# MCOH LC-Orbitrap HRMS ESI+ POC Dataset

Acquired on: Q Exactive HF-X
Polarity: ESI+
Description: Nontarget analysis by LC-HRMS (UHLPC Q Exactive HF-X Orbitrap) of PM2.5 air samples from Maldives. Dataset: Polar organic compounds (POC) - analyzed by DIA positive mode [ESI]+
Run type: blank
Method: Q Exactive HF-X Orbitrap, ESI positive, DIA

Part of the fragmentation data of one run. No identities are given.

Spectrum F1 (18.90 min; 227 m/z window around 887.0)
299.0620[32]
285.0100[25]
239.0952[30]
237.0796[35]
167.0557[81]
149.0451[26]
128.9536[46]
95.0900[26]
91.0627[100]
73.0469[79]

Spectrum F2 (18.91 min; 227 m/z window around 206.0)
107.0505[17]
100.1155[100]
98.9876[13]
95.0535[11]
91.0595[7]
83.0931[10]
78.9992[31]
62.9820[23]
59.0495[7]
55.0546[20]

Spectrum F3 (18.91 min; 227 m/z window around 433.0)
415.0367[22]
344.9765[15]
301.0587[15]
300.0623[24]
299.0617[100]
266.9993[22]
167.0556[34]
149.0450[34]
91.0626[49]
73.0469[87]

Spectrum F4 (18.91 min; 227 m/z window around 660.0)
445.1201[35]
372.1020[35]
371.1013[100]
299.0619[36]
285.0099[28]
225.0430[39]
182.1541[38]
100.1155[76]
91.0626[55]
73.0469[89]

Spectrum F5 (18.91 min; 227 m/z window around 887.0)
299.0620[32]
285.0100[24]
239.0952[33]
237.0795[35]
225.0432[25]
167.0557[85]
149.0451[23]
128.9536[40]
91.0627[100]
73.0469[65]

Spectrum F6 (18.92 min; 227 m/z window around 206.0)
149.0235[8]
107.0505[18]
100.1156[100]
98.9876[16]
95.0536[11]
91.0595[8]
83.0931[10]
78.9992[31]
62.9820[23]
55.0546[20]

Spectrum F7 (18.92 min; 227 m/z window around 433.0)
415.0367[22]
344.9765[13]
301.0586[16]
300.0621[26]
299.0618[100]
266.9992[20]
167.0556[33]
149.0450[31]
91.0626[45]
73.0469[76]

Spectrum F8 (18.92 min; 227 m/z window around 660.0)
445.1201[37]
372.1020[34]
371.1013[100]
299.0619[34]
285.0098[30]
225.0430[38]
182.1541[37]
100.1155[76]
91.0626[53]
73.0469[91]

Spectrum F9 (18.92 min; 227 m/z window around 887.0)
299.0621[29]
239.0952[31]
237.0796[33]
225.0433[22]
167.0557[85]
149.0451[22]
128.9537[39]
95.0900[22]
91.0627[100]
73.0469[66]

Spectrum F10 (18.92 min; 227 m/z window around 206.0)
107.0505[16]
100.1156[100]
98.9876[15]
95.0536[11]
91.0595[8]
83.0931[9]
78.9992[30]
62.9820[21]
59.0494[8]
55.0546[20]

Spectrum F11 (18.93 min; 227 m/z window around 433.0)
415.0367[23]
344.9765[13]
301.0587[16]
300.0621[26]
299.0618[100]
266.9993[19]
167.0556[31]
149.0450[30]
91.0626[41]
73.0469[70]

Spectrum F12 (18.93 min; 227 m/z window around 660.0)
445.1204[35]
372.1021[34]
371.1014[100]
299.0620[36]
285.0100[29]
225.0431[42]
182.1542[44]
100.1156[87]
91.0626[60]
73.0469[100]
